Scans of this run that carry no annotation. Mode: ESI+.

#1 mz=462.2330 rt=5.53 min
| Peak m/z | Height |
| --- | --- |
| 207.000 | 782 |
| 208.010 | 80 |
| 208.996 | 105 |
| 256.890 | 53 |
| 278.195 | 999 |
| 279.200 | 190 |
| 379.151 | 278 |
| 380.158 | 87 |
| 397.166 | 400 |
| 398.168 | 92 |
| 415.175 | 765 |
| 416.184 | 187 |
| 417.175 | 77 |
| 433.186 | 915 |
| 434.195 | 233 |
| 451.157 | 70 |
| 451.200 | 387 |
| 452.201 | 106 |

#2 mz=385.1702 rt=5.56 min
| Peak m/z | Height |
| --- | --- |
| 149.036 | 39 |
| 167.036 | 45 |
| 207.015 | 120 |
| 223.047 | 156 |
| 225.026 | 239 |
| 226.032 | 31 |
| 255.079 | 32 |
| 281.041 | 34 |
| 299.051 | 162 |
| 385.170 | 999 |

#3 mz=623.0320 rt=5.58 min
| Peak m/z | Height |
| --- | --- |
| 125.966 | 40 |
| 269.924 | 45 |
| 289.930 | 63 |
| 331.944 | 91 |
| 351.952 | 89 |
| 353.946 | 35 |
| 373.957 | 42 |
| 393.963 | 201 |
| 413.970 | 136 |
| 415.967 | 123 |
| 455.984 | 166 |
| 457.978 | 55 |
| 475.989 | 208 |
| 477.986 | 345 |
| 540.005 | 870 |
| 541.006 | 95 |
| 558.016 | 294 |
| 623.032 | 999 |

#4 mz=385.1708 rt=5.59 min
| Peak m/z | Height |
| --- | --- |
| 185.007 | 27 |
| 188.898 | 33 |
| 223.044 | 85 |
| 225.025 | 175 |
| 281.045 | 24 |
| 283.016 | 35 |
| 285.001 | 22 |
| 299.051 | 50 |
| 341.154 | 24 |
| 385.170 | 999 |

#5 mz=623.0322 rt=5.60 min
| Peak m/z | Height |
| --- | --- |
| 289.931 | 58 |
| 291.927 | 39 |
| 331.944 | 85 |
| 351.952 | 73 |
| 393.964 | 177 |
| 413.969 | 121 |
| 415.966 | 98 |
| 455.983 | 140 |
| 457.979 | 54 |
| 475.991 | 182 |
| 477.985 | 331 |
| 478.986 | 38 |
| 540.004 | 815 |
| 541.006 | 90 |
| 558.015 | 263 |
| 623.031 | 999 |

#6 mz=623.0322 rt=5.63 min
| Peak m/z | Height |
| --- | --- |
| 289.930 | 52 |
| 290.915 | 34 |
| 291.928 | 41 |
| 331.944 | 88 |
| 351.952 | 64 |
| 393.964 | 182 |
| 395.958 | 35 |
| 413.972 | 114 |
| 415.966 | 99 |
| 455.981 | 158 |
| 457.978 | 59 |
| 475.988 | 182 |
| 477.985 | 333 |
| 478.984 | 44 |
| 540.004 | 802 |
| 541.010 | 82 |
| 558.015 | 260 |
| 623.032 | 999 |

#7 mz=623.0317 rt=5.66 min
| Peak m/z | Height |
| --- | --- |
| 289.931 | 60 |
| 290.915 | 47 |
| 291.926 | 39 |
| 331.944 | 112 |
| 351.951 | 68 |
| 393.963 | 187 |
| 413.970 | 116 |
| 415.967 | 108 |
| 455.983 | 180 |
| 457.978 | 44 |
| 475.991 | 200 |
| 477.985 | 322 |
| 478.982 | 40 |
| 540.004 | 836 |
| 541.006 | 91 |
| 558.016 | 295 |
| 623.032 | 999 |

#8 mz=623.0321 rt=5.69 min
| Peak m/z | Height |
| --- | --- |
| 289.930 | 59 |
| 290.915 | 43 |
| 331.944 | 97 |
| 351.949 | 77 |
| 353.947 | 41 |
| 373.957 | 40 |
| 393.964 | 175 |
| 413.971 | 122 |
| 415.967 | 117 |
| 455.983 | 154 |
| 457.979 | 55 |
| 475.990 | 176 |
| 477.985 | 308 |
| 540.004 | 832 |
| 541.006 | 88 |
| 558.015 | 282 |
| 559.016 | 39 |
| 623.032 | 999 |

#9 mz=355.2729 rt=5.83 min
| Peak m/z | Height |
| --- | --- |
| 81.038 | 46 |
| 116.026 | 101 |
| 148.063 | 32 |
| 172.101 | 59 |
| 195.015 | 30 |
| 220.917 | 39 |
| 230.122 | 65 |
| 343.142 | 32 |
| 355.273 | 999 |

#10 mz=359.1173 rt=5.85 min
| Peak m/z | Height |
| --- | --- |
| 87.993 | 364 |
| 90.949 | 76 |
| 91.023 | 50 |
| 116.026 | 999 |
| 121.076 | 59 |
| 143.065 | 83 |
| 162.898 | 79 |
| 169.084 | 52 |
| 172.096 | 430 |
| 173.111 | 72 |
| 188.895 | 50 |
| 209.989 | 59 |
| 243.058 | 87 |
| 288.911 | 51 |
| 356.280 | 117 |
| 357.188 | 61 |
| 357.278 | 67 |
| 359.116 | 187 |

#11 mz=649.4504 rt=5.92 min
| Peak m/z | Height |
| --- | --- |
| 116.026 | 23 |
| 156.118 | 6 |
| 172.095 | 57 |
| 173.094 | 7 |
| 311.245 | 41 |
| 312.250 | 8 |
| 317.196 | 7 |
| 329.202 | 8 |
| 330.229 | 8 |
| 355.275 | 7 |
| 359.117 | 145 |
| 360.119 | 34 |
| 361.113 | 36 |
| 361.194 | 8 |
| 362.114 | 13 |
| 366.287 | 7 |
| 647.421 | 10 |
| 649.451 | 999 |

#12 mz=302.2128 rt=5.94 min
| Peak m/z | Height |
| --- | --- |
| 81.040 | 41 |
| 85.034 | 32 |
| 95.057 | 35 |
| 97.072 | 27 |
| 102.064 | 530 |
| 109.075 | 84 |
| 182.170 | 111 |
| 218.150 | 163 |
| 219.155 | 26 |
| 220.146 | 39 |
| 302.213 | 999 |

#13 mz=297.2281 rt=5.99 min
| Peak m/z | Height |
| --- | --- |
| 91.026 | 18 |
| 109.075 | 25 |
| 121.076 | 22 |
| 142.062 | 430 |
| 143.066 | 37 |
| 145.039 | 18 |
| 201.108 | 40 |
| 223.154 | 53 |
| 243.154 | 18 |
| 259.146 | 18 |
| 297.227 | 999 |

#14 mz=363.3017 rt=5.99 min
| Peak m/z | Height |
| --- | --- |
| 71.054 | 166 |
| 85.072 | 202 |
| 89.030 | 999 |
| 90.033 | 87 |
| 116.028 | 165 |
| 119.057 | 88 |
| 125.073 | 166 |
| 133.061 | 454 |
| 151.075 | 112 |
| 153.067 | 90 |
| 157.080 | 113 |
| 161.075 | 128 |
| 171.096 | 79 |
| 189.048 | 510 |
| 191.047 | 106 |
| 195.103 | 143 |
| 297.227 | 142 |
| 361.109 | 102 |

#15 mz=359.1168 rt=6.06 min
| Peak m/z | Height |
| --- | --- |
| 87.992 | 277 |
| 116.027 | 999 |
| 117.030 | 43 |
| 172.095 | 459 |
| 356.276 | 124 |
| 357.281 | 59 |
| 359.117 | 117 |

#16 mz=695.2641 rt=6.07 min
| Peak m/z | Height |
| --- | --- |
| 116.027 | 185 |
| 172.095 | 610 |
| 173.098 | 46 |
| 355.274 | 231 |
| 356.278 | 149 |
| 359.117 | 999 |
| 360.120 | 198 |
| 361.115 | 109 |

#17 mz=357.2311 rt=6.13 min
| Peak m/z | Height |
| --- | --- |
| 116.026 | 58 |
| 133.077 | 41 |
| 172.093 | 42 |
| 316.216 | 412 |
| 317.220 | 126 |
| 355.273 | 999 |
| 357.231 | 280 |

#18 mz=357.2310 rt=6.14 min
| Peak m/z | Height |
| --- | --- |
| 105.043 | 76 |
| 107.059 | 45 |
| 109.074 | 57 |
| 119.061 | 54 |
| 121.039 | 51 |
| 129.045 | 40 |
| 133.077 | 41 |
| 134.074 | 42 |
| 149.109 | 50 |
| 159.094 | 49 |
| 173.111 | 43 |
| 174.108 | 54 |
| 316.217 | 646 |
| 317.221 | 154 |
| 355.273 | 999 |
| 357.231 | 269 |

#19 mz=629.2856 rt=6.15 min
| Peak m/z | Height |
| --- | --- |
| 547.359 | 611 |
| 548.362 | 205 |
| 627.287 | 999 |
| 629.285 | 938 |

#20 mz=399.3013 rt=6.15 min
| Peak m/z | Height |
| --- | --- |
| 71.055 | 6 |
| 93.041 | 6 |
| 105.042 | 5 |
| 131.065 | 5 |
| 147.096 | 8 |
| 155.064 | 6 |
| 171.096 | 7 |
| 227.161 | 9 |
| 261.132 | 9 |
| 317.236 | 8 |
| 318.240 | 5 |
| 319.245 | 8 |
| 359.210 | 43 |
| 360.211 | 6 |
| 397.343 | 9 |
| 399.302 | 999 |

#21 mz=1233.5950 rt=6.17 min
| Peak m/z | Height |
| --- | --- |
| 627.287 | 999 |
| 628.291 | 334 |
| 629.286 | 963 |
| 630.289 | 289 |
| 631.291 | 49 |

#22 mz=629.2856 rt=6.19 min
| Peak m/z | Height |
| --- | --- |
| 547.359 | 798 |
| 548.362 | 274 |
| 549.366 | 53 |
| 627.286 | 999 |
| 629.286 | 940 |

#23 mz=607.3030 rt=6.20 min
| Peak m/z | Height |
| --- | --- |
| 107.058 | 333 |
| 127.086 | 343 |
| 147.094 | 352 |
| 149.074 | 363 |
| 151.089 | 375 |
| 155.084 | 476 |
| 163.090 | 490 |
| 165.107 | 999 |
| 175.128 | 565 |
| 183.118 | 424 |
| 193.140 | 412 |
| 217.142 | 352 |
| 221.137 | 700 |
| 249.169 | 442 |
| 301.204 | 369 |
| 319.215 | 307 |
| 453.330 | 394 |
| 471.342 | 522 |

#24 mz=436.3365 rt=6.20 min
| Peak m/z | Height |
| --- | --- |
| 121.076 | 66 |
| 123.055 | 52 |
| 131.061 | 65 |
| 148.089 | 150 |
| 149.073 | 323 |
| 166.102 | 999 |
| 167.086 | 85 |
| 167.105 | 98 |
| 180.118 | 99 |
| 372.281 | 168 |
| 404.310 | 128 |

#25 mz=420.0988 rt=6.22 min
| Peak m/z | Height |
| --- | --- |
| 346.145 | 137 |
| 348.140 | 44 |
| 382.123 | 999 |
| 383.124 | 229 |
| 384.121 | 841 |
| 385.125 | 120 |
| 386.118 | 108 |

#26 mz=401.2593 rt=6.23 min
| Peak m/z | Height |
| --- | --- |
| 90.983 | 124 |
| 111.017 | 201 |
| 123.055 | 999 |
| 124.059 | 200 |
| 127.006 | 149 |
| 129.004 | 176 |
| 151.053 | 367 |
| 159.035 | 239 |
| 161.033 | 258 |
| 174.084 | 123 |
| 176.080 | 145 |
| 187.033 | 458 |
| 188.036 | 173 |
| 189.030 | 696 |
| 190.033 | 167 |
| 225.010 | 305 |
| 227.006 | 157 |
| 401.258 | 347 |

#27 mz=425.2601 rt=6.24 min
| Peak m/z | Height |
| --- | --- |
| 105.041 | 11 |
| 107.059 | 9 |
| 133.072 | 8 |
| 135.055 | 8 |
| 135.091 | 8 |
| 145.076 | 9 |
| 153.103 | 9 |
| 161.115 | 8 |
| 261.102 | 8 |
| 273.131 | 41 |
| 287.149 | 22 |
| 303.150 | 14 |
| 313.166 | 10 |
| 343.188 | 23 |
| 383.212 | 165 |
| 384.212 | 32 |
| 385.128 | 8 |
| 425.260 | 999 |

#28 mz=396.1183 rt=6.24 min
| Peak m/z | Height |
| --- | --- |
| 88.986 | 115 |
| 91.025 | 136 |
| 93.040 | 94 |
| 104.983 | 121 |
| 105.042 | 88 |
| 111.017 | 210 |
| 119.060 | 99 |
| 123.055 | 755 |
| 127.006 | 304 |
| 133.078 | 106 |
| 145.078 | 148 |
| 151.053 | 360 |
| 159.036 | 325 |
| 174.082 | 193 |
| 187.033 | 999 |
| 189.029 | 205 |
| 223.012 | 400 |
| 225.009 | 268 |

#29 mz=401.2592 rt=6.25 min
| Peak m/z | Height |
| --- | --- |
| 111.017 | 148 |
| 117.045 | 152 |
| 123.055 | 392 |
| 129.002 | 140 |
| 131.061 | 202 |
| 151.053 | 207 |
| 159.036 | 147 |
| 159.096 | 118 |
| 161.032 | 129 |
| 187.031 | 174 |
| 188.034 | 113 |
| 189.029 | 289 |
| 225.010 | 160 |
| 357.195 | 116 |
| 359.213 | 233 |
| 399.244 | 398 |
| 399.299 | 340 |
| 401.258 | 999 |

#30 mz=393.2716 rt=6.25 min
| Peak m/z | Height |
| --- | --- |
| 93.040 | 263 |
| 105.041 | 349 |
| 119.061 | 510 |
| 123.055 | 800 |
| 131.062 | 364 |
| 143.061 | 544 |
| 145.078 | 591 |
| 157.079 | 586 |
| 158.087 | 344 |
| 159.093 | 363 |
| 161.076 | 458 |
| 169.081 | 396 |
| 171.095 | 384 |
| 187.033 | 999 |
| 196.106 | 262 |
| 209.112 | 272 |
| 223.011 | 550 |
| 391.239 | 441 |

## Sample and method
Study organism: Rivulariaceae
Mass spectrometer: maXis
This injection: method: C18 reversed phase LC-MS/MS, maXis Q-TOF, ESI
Title: Cyanobacteria extracts and fractions - LC-MSMS
MassIVE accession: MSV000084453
